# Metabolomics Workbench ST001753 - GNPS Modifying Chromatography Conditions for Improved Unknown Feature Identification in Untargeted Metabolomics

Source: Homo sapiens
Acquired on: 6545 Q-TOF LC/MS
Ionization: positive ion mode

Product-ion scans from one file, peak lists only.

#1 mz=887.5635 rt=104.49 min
46.065 / 7%
57.069 / 5%
64.976 / 6%
101.063 / 5%
140.068 / 16%
184.073 / 4%
187.144 / 9%
223.088 / 6%
226.952 / 4%
273.254 / 4%
283.017 / 40%
402.931 / 5%
548.048 / 6%
575.503 / 12%
576.504 / 6%
577.507 / 5%
589.482 / 5%
591.491 / 5%
601.508 / 13%
605.533 / 7%
614.490 / 4%
615.491 / 8%
627.533 / 23%
628.526 / 13%
819.529 / 5%
819.638 / 9%
852.719 / 4%
887.555 / 100%

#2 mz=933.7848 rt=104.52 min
74.095 / 2%
89.116 / 2%
100.110 / 9%
101.116 / 1%
283.012 / 5%
286.989 / 4%
289.150 / 1%
447.241 / 1%
601.504 / 1%
604.527 / 1%
606.464 / 2%
625.520 / 1%
632.486 / 3%
633.516 / 4%
634.520 / 2%
649.496 / 1%
651.514 / 4%
693.240 / 1%
744.828 / 2%
747.479 / 2%
788.734 / 2%
839.524 / 2%
843.713 / 1%
854.490 / 1%
865.540 / 4%
888.463 / 3%
914.772 / 2%
933.780 / 100%

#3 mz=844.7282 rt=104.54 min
60.056 / 3%
69.069 / 11%
71.085 / 2%
74.098 / 3%
81.069 / 5%
83.085 / 5%
98.096 / 2%
136.084 / 2%
137.043 / 3%
147.081 / 2%
149.093 / 8%
179.139 / 7%
253.938 / 3%
259.200 / 2%
293.196 / 2%
336.918 / 3%
371.321 / 4%
414.384 / 100%
414.868 / 2%
415.360 / 2%
415.387 / 3%
430.334 / 3%
563.361 / 4%
566.430 / 5%
589.469 / 6%
607.545 / 5%
731.609 / 4%
844.723 / 98%

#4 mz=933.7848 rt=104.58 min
137.124 / 3%
217.922 / 1%
293.208 / 1%
308.047 / 3%
329.237 / 2%
339.286 / 1%
349.912 / 1%
526.818 / 1%
621.474 / 1%
624.507 / 2%
627.529 / 4%
629.475 / 1%
631.556 / 2%
632.262 / 1%
632.493 / 5%
634.508 / 4%
635.595 / 2%
649.508 / 1%
651.515 / 5%
653.549 / 2%
657.562 / 1%
749.338 / 1%
771.643 / 1%
845.719 / 2%
873.711 / 3%
896.066 / 1%
931.850 / 1%
933.779 / 100%

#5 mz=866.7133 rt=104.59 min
46.066 / 5%
102.128 / 2%
121.052 / 1%
147.103 / 1%
187.035 / 3%
318.209 / 1%
319.224 / 3%
320.211 / 1%
481.214 / 1%
565.466 / 1%
577.511 / 1%
591.838 / 1%
594.754 / 1%
597.522 / 2%
606.555 / 10%
730.794 / 1%
823.457 / 1%
864.294 / 2%
866.709 / 100%

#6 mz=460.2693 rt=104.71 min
46.066 / 100%
100.110 / 3%
119.086 / 10%
133.087 / 7%
147.060 / 5%
174.033 / 2%
190.987 / 2%
207.133 / 2%
212.980 / 2%
221.113 / 3%
228.246 / 2%
241.926 / 3%
256.011 / 3%
279.822 / 2%
300.175 / 1%
319.216 / 1%
325.030 / 6%
353.806 / 5%
367.796 / 1%
370.234 / 5%
383.875 / 1%
389.009 / 4%
391.270 / 2%
415.204 / 1%
427.816 / 7%
428.354 / 6%
460.263 / 10%

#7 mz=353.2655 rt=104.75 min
60.081 / 8%
69.068 / 19%
73.038 / 24%
80.947 / 34%
90.094 / 42%
90.977 / 52%
91.003 / 2%
117.057 / 24%
137.129 / 15%
243.891 / 24%
290.783 / 26%
308.267 / 21%
309.273 / 8%
317.202 / 44%
321.199 / 29%
353.263 / 100%

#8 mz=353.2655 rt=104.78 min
72.081 / 81%
88.978 / 30%
90.976 / 2%
98.962 / 8%
220.181 / 8%
237.112 / 17%
239.092 / 19%
263.783 / 4%
276.918 / 32%
293.786 / 15%
308.263 / 100%
308.314 / 6%
308.341 / 2%
309.911 / 2%
335.195 / 32%
353.261 / 31%

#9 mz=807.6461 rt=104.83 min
60.082 / 13%
69.070 / 7%
86.096 / 6%
121.102 / 4%
146.982 / 5%
184.071 / 10%
206.019 / 6%
209.073 / 4%
265.246 / 3%
290.915 / 5%
312.168 / 3%
391.145 / 3%
467.404 / 6%
475.321 / 4%
479.338 / 6%
491.228 / 2%
501.323 / 5%
503.389 / 2%
505.419 / 3%
527.408 / 8%
605.543 / 3%
644.344 / 3%
669.740 / 2%
723.478 / 5%
747.471 / 7%
748.500 / 2%
749.500 / 2%
807.645 / 100%

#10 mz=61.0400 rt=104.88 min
43.017 / 12%
43.983 / 15%
44.013 / 100%
44.050 / 77%
45.058 / 58%
45.092 / 1%

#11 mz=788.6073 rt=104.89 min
60.081 / 4%
90.979 / 6%
102.089 / 7%
109.100 / 5%
184.072 / 31%
185.072 / 18%
186.070 / 9%
187.039 / 4%
188.039 / 21%
336.921 / 7%
523.457 / 4%
549.473 / 4%
575.491 / 3%
585.685 / 7%
587.534 / 3%
601.500 / 3%
605.528 / 4%
605.891 / 3%
683.007 / 6%
720.812 / 3%
723.478 / 3%
724.009 / 3%
729.493 / 4%
732.005 / 7%
742.332 / 3%
756.978 / 5%
760.840 / 4%
788.603 / 100%

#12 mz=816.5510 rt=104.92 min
46.066 / 8%
69.071 / 10%
119.084 / 9%
161.130 / 14%
188.009 / 9%
200.953 / 5%
206.019 / 33%
207.017 / 6%
259.203 / 4%
262.223 / 9%
263.236 / 6%
283.226 / 8%
307.301 / 7%
318.703 / 13%
340.290 / 5%
467.386 / 4%
512.923 / 4%
520.430 / 7%
521.440 / 6%
548.470 / 6%
575.486 / 6%
601.514 / 11%
633.515 / 7%
681.161 / 7%
731.500 / 49%
732.502 / 18%
766.751 / 8%
816.551 / 100%

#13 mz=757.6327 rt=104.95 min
46.065 / 1%
87.042 / 9%
100.110 / 2%
151.109 / 8%
184.072 / 38%
207.204 / 4%
281.047 / 4%
281.289 / 3%
357.058 / 1%
414.864 / 2%
417.810 / 6%
433.255 / 5%
451.323 / 1%
453.817 / 2%
475.365 / 1%
515.404 / 1%
554.370 / 5%
558.450 / 1%
621.759 / 1%
621.801 / 1%
624.609 / 3%
689.572 / 2%
720.405 / 5%
726.265 / 1%
727.254 / 2%
757.628 / 100%

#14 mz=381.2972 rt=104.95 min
90.973 / 18%
115.960 / 3%
144.962 / 18%
147.077 / 18%
147.105 / 1%
177.163 / 14%
177.924 / 11%
202.874 / 7%
239.971 / 16%
268.150 / 5%
292.001 / 10%
307.051 / 11%
349.898 / 4%
381.295 / 100%

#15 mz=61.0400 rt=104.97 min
44.014 / 100%
44.050 / 71%
45.055 / 4%
46.060 / 16%
46.073 / 3%
61.039 / 2%

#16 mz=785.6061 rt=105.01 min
86.060 / 11%
86.097 / 1%
100.111 / 10%
100.132 / 1%
184.071 / 33%
226.951 / 4%
283.202 / 1%
301.132 / 2%
336.927 / 1%
369.346 / 2%
371.353 / 1%
430.909 / 1%
581.830 / 1%
602.519 / 2%
603.530 / 3%
704.599 / 3%
723.692 / 2%
785.601 / 100%

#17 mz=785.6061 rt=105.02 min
86.058 / 1%
98.099 / 7%
100.111 / 20%
158.960 / 3%
184.072 / 22%
185.072 / 6%
254.896 / 1%
319.229 / 2%
329.786 / 1%
337.276 / 2%
376.952 / 3%
546.347 / 3%
614.162 / 5%
633.067 / 1%
649.557 / 2%
672.195 / 1%
677.627 / 1%
726.529 / 1%
739.886 / 1%
741.526 / 1%
776.660 / 1%
777.912 / 1%
785.604 / 100%

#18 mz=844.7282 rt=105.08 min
57.071 / 5%
60.082 / 4%
131.084 / 6%
149.095 / 17%
162.134 / 6%
226.946 / 4%
359.317 / 4%
414.385 / 66%
415.387 / 6%
416.355 / 7%
429.367 / 4%
431.886 / 3%
437.185 / 3%
464.810 / 2%
484.164 / 3%
494.132 / 3%
524.469 / 7%
534.347 / 3%
562.743 / 4%
589.487 / 14%
592.036 / 2%
615.428 / 3%
620.495 / 2%
659.262 / 3%
776.700 / 3%
830.617 / 2%
839.830 / 4%
844.726 / 100%

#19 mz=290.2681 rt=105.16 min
55.933 / 10%
56.051 / 10%
58.064 / 32%
60.046 / 33%
74.060 / 13%
82.958 / 50%
88.977 / 9%
112.969 / 35%
114.984 / 22%
118.087 / 42%
122.080 / 15%
128.963 / 7%
139.115 / 8%
154.890 / 24%
154.918 / 24%
168.866 / 35%
180.961 / 19%
182.883 / 20%
184.897 / 39%
198.876 / 41%
199.791 / 14%
211.914 / 16%
214.907 / 22%
242.247 / 100%
243.248 / 18%
247.122 / 8%
264.767 / 8%
290.266 / 97%

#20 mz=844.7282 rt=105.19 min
57.071 / 10%
86.058 / 6%
86.094 / 6%
98.097 / 7%
136.047 / 4%
149.093 / 11%
158.963 / 6%
184.068 / 4%
226.947 / 3%
269.153 / 3%
414.382 / 66%
429.367 / 2%
447.858 / 11%
504.803 / 6%
540.412 / 3%
565.425 / 2%
571.469 / 5%
578.424 / 5%
707.740 / 4%
708.742 / 5%
772.237 / 2%
776.513 / 4%
783.997 / 3%
814.273 / 6%
816.535 / 7%
827.674 / 7%
827.722 / 3%
844.727 / 100%

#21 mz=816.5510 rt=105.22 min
55.055 / 6%
107.047 / 10%
120.967 / 18%
130.160 / 11%
137.128 / 9%
139.107 / 6%
177.110 / 7%
184.071 / 12%
206.018 / 51%
212.206 / 8%
289.097 / 6%
494.422 / 7%
495.419 / 7%
517.428 / 8%
544.810 / 5%
548.457 / 3%
571.460 / 4%
574.475 / 4%
611.530 / 11%
629.541 / 3%
633.521 / 3%
634.520 / 6%
690.066 / 5%
731.499 / 22%
732.501 / 9%
772.052 / 3%
799.661 / 7%
816.549 / 100%

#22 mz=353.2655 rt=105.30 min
64.978 / 41%
73.039 / 51%
80.946 / 61%
85.100 / 23%
87.057 / 19%
121.102 / 69%
139.016 / 12%
148.945 / 5%
189.046 / 19%
278.922 / 15%
288.955 / 22%
308.260 / 51%
322.207 / 20%
353.263 / 100%

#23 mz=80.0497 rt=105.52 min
53.038 / 28%
80.049 / 100%

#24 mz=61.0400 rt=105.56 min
44.013 / 55%
44.050 / 100%
44.078 / 3%
45.052 / 56%

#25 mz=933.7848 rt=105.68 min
159.116 / 2%
173.128 / 1%
226.948 / 1%
246.232 / 1%
286.994 / 1%
294.939 / 1%
336.915 / 1%
429.824 / 2%
599.525 / 1%
603.512 / 1%
612.452 / 2%
615.480 / 2%
615.523 / 1%
652.515 / 1%
656.574 / 1%
673.577 / 1%
768.628 / 1%
772.333 / 1%
797.649 / 1%
798.237 / 1%
820.626 / 2%
865.533 / 1%
873.683 / 1%
884.753 / 1%
897.742 / 2%
904.095 / 1%
923.440 / 1%
933.785 / 100%

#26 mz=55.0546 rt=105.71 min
53.040 / 100%
53.071 / 4%

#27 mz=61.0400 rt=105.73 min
44.014 / 100%
44.050 / 63%
44.153 / 27%
45.057 / 73%
47.104 / 4%

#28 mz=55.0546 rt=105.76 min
53.938 / 48%
54.938 / 87%
54.945 / 100%
54.977 / 2%

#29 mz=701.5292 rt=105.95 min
90.972 / 2%
154.054 / 2%
184.073 / 7%
226.942 / 3%
364.021 / 5%
414.336 / 4%
490.596 / 2%
497.871 / 5%
522.033 / 2%
527.350 / 7%
573.566 / 2%
641.602 / 2%
660.290 / 5%
669.427 / 4%
681.097 / 3%
683.491 / 2%
701.532 / 100%

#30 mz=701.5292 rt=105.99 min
45.034 / 2%
89.058 / 4%
184.073 / 2%
226.949 / 2%
334.201 / 1%
349.724 / 1%
361.829 / 1%
361.859 / 2%
495.740 / 1%
523.147 / 2%
543.609 / 1%
552.312 / 2%
556.088 / 1%
563.773 / 3%
566.154 / 1%
593.310 / 8%
609.756 / 3%
671.566 / 3%
696.868 / 2%
701.526 / 100%

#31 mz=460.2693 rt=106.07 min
46.066 / 100%
57.071 / 6%
73.067 / 3%
90.976 / 6%
91.053 / 4%
99.080 / 7%
100.111 / 6%
119.086 / 22%
120.086 / 13%
135.075 / 4%
137.887 / 4%
185.076 / 5%
281.139 / 9%
285.889 / 5%
294.824 / 1%
311.000 / 1%
353.814 / 6%
367.793 / 3%
368.804 / 6%
383.875 / 3%
387.117 / 2%
391.842 / 3%
397.816 / 3%
403.217 / 2%
427.814 / 6%
428.351 / 5%
428.826 / 1%
443.959 / 3%

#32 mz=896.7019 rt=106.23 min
74.096 / 9%
100.110 / 2%
175.107 / 3%
217.082 / 4%
226.948 / 2%
322.245 / 2%
324.263 / 2%
418.324 / 3%
440.434 / 3%
581.388 / 4%
603.526 / 2%
613.472 / 2%
615.486 / 6%
618.441 / 3%
623.470 / 4%
639.488 / 3%
645.454 / 2%
659.277 / 1%
714.786 / 4%
760.717 / 2%
792.087 / 3%
805.772 / 2%
818.383 / 1%
828.536 / 2%
829.020 / 5%
844.991 / 7%
881.056 / 3%
896.706 / 100%

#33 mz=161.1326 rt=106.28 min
44.049 / 2%
51.939 / 2%
52.940 / 2%
54.946 / 2%
59.931 / 100%
72.080 / 12%
82.958 / 2%
93.069 / 4%
96.936 / 11%
97.937 / 3%
98.936 / 9%
98.958 / 2%
100.103 / 2%
100.957 / 34%
116.996 / 3%
117.067 / 3%
118.121 / 3%
119.082 / 6%

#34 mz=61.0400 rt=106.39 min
44.014 / 100%
44.051 / 42%
44.075 / 1%
45.057 / 25%

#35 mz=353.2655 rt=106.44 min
71.047 / 13%
72.081 / 50%
73.038 / 13%
80.949 / 13%
90.977 / 48%
91.010 / 4%
91.095 / 5%
193.111 / 16%
193.135 / 3%
194.910 / 27%
246.804 / 8%
293.151 / 8%
308.260 / 28%
310.216 / 5%
321.201 / 5%
321.227 / 19%
353.263 / 100%

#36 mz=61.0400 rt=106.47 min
44.013 / 100%
44.050 / 54%
44.077 / 1%
45.046 / 32%
45.053 / 32%
46.059 / 9%

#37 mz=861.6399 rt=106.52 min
46.064 / 1%
88.077 / 8%
89.057 / 4%
100.110 / 2%
140.068 / 2%
400.158 / 2%
437.185 / 3%
553.253 / 2%
571.868 / 1%
602.514 / 1%
639.783 / 2%
644.402 / 1%
647.516 / 4%
659.312 / 1%
689.546 / 2%
724.571 / 2%
727.007 / 1%
758.862 / 1%
802.535 / 8%
802.635 / 1%
855.662 / 2%
861.638 / 100%

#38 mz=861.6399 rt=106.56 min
46.066 / 12%
128.104 / 3%
134.999 / 3%
158.965 / 11%
288.926 / 12%
442.284 / 4%
499.200 / 8%
528.184 / 3%
558.850 / 5%
567.511 / 4%
573.752 / 8%
576.519 / 4%
580.573 / 3%
581.569 / 2%
589.854 / 3%
607.420 / 2%
611.745 / 4%
619.518 / 4%
637.511 / 2%
658.207 / 5%
689.512 / 5%
725.565 / 8%
733.131 / 4%
812.535 / 6%
827.030 / 5%
827.518 / 3%
836.657 / 3%
861.639 / 100%

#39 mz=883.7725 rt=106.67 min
71.083 / 8%
83.081 / 6%
158.959 / 6%
324.999 / 15%
337.272 / 4%
362.924 / 3%
472.693 / 4%
496.159 / 7%
543.045 / 11%
573.439 / 9%
573.482 / 29%
575.487 / 13%
599.484 / 12%
599.505 / 11%
600.509 / 7%
606.553 / 4%
608.864 / 5%
611.467 / 6%
619.467 / 7%
625.503 / 4%
657.739 / 3%
747.644 / 9%
757.666 / 17%
797.028 / 5%
815.522 / 3%
850.542 / 3%
870.550 / 7%
883.765 / 100%

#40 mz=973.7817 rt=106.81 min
74.097 / 3%
90.976 / 2%
100.111 / 11%
102.125 / 3%
226.948 / 4%
388.876 / 1%
437.747 / 3%
506.772 / 1%
554.867 / 2%
566.890 / 1%
648.508 / 3%
691.520 / 2%
693.542 / 1%
701.705 / 1%
717.533 / 2%
721.760 / 1%
758.753 / 3%
761.006 / 1%
777.736 / 2%
801.382 / 4%
809.238 / 1%
838.507 / 2%
838.542 / 1%
841.170 / 1%
873.638 / 1%
915.250 / 2%
937.641 / 1%
973.779 / 100%

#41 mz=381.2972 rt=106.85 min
73.040 / 23%
73.069 / 1%
90.977 / 24%
95.086 / 25%
106.986 / 15%
121.063 / 3%
137.128 / 4%
176.916 / 1%
193.084 / 5%
218.805 / 11%
232.996 / 1%
301.821 / 8%
303.088 / 7%
321.022 / 3%
323.903 / 1%
335.136 / 6%
338.181 / 11%
381.294 / 100%

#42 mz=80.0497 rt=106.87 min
46.968 / 16%
53.039 / 100%
78.043 / 16%
80.049 / 70%

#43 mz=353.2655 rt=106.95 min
46.067 / 56%
64.977 / 9%
72.082 / 85%
80.946 / 9%
90.977 / 32%
109.063 / 7%
132.983 / 14%
132.997 / 3%
163.072 / 8%
169.031 / 21%
176.060 / 3%
215.829 / 26%
253.125 / 31%
277.919 / 14%
308.260 / 9%
335.330 / 19%
353.266 / 100%

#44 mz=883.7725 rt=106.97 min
57.070 / 4%
60.057 / 9%
81.068 / 5%
226.950 / 8%
227.955 / 4%
248.062 / 5%
249.065 / 5%
275.191 / 2%
455.352 / 3%
547.167 / 2%
549.481 / 7%
573.485 / 3%
575.502 / 43%
595.778 / 5%
597.484 / 5%
598.278 / 2%
600.487 / 6%
601.474 / 2%
603.540 / 4%
625.498 / 3%
671.806 / 2%
751.722 / 2%
805.692 / 4%
815.567 / 3%
815.924 / 3%
865.729 / 3%
867.709 / 5%
883.769 / 100%

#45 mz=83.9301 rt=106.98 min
41.038 / 36%
51.940 / 84%
54.937 / 33%
55.054 / 100%
55.934 / 40%
69.059 / 47%

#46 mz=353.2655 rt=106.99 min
55.052 / 56%
55.074 / 3%
57.068 / 41%
72.077 / 9%
80.947 / 83%
80.983 / 3%
81.071 / 27%
87.960 / 30%
90.091 / 100%
90.125 / 4%
90.976 / 35%
200.864 / 43%
219.173 / 29%
237.109 / 10%
249.022 / 13%
268.048 / 11%
276.969 / 6%
321.133 / 14%

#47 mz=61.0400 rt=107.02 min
44.012 / 100%
44.036 / 4%
44.170 / 13%
45.398 / 12%

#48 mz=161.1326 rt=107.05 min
44.048 / 5%
51.940 / 7%
52.940 / 14%
55.934 / 4%
56.941 / 3%
57.936 / 5%
59.931 / 100%
71.048 / 4%
72.080 / 2%
72.935 / 3%
74.095 / 14%
87.940 / 2%
96.939 / 7%
97.937 / 13%
98.936 / 9%
98.962 / 4%
100.114 / 3%
100.956 / 39%
105.066 / 2%
118.123 / 6%
119.085 / 8%
146.054 / 6%
161.134 / 3%

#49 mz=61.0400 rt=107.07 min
44.013 / 100%
44.048 / 25%
44.192 / 4%
44.311 / 4%
45.056 / 37%

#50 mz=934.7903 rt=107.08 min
90.974 / 9%
136.048 / 7%
186.214 / 10%
269.223 / 7%
313.246 / 6%
338.279 / 3%
343.168 / 5%
463.365 / 4%
558.846 / 7%
560.069 / 4%
566.898 / 4%
568.767 / 12%
613.482 / 8%
614.491 / 3%
623.500 / 51%
624.486 / 9%
624.512 / 7%
634.516 / 9%
635.493 / 4%
649.499 / 8%
657.560 / 3%
742.863 / 3%
814.515 / 7%
874.694 / 5%
875.703 / 3%
914.566 / 4%
917.716 / 8%
934.787 / 100%

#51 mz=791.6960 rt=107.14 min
71.086 / 32%
72.088 / 20%
113.097 / 20%
136.120 / 24%
149.133 / 29%
184.174 / 16%
237.215 / 15%
261.221 / 22%
262.219 / 42%
451.851 / 15%
482.432 / 24%
490.385 / 24%
491.401 / 15%
492.409 / 39%
493.420 / 18%
494.419 / 19%
495.438 / 28%
496.439 / 100%
497.329 / 12%
517.427 / 36%
518.428 / 47%
545.447 / 29%
548.479 / 27%
573.484 / 23%
574.479 / 13%
576.511 / 20%
605.547 / 17%
791.697 / 16%
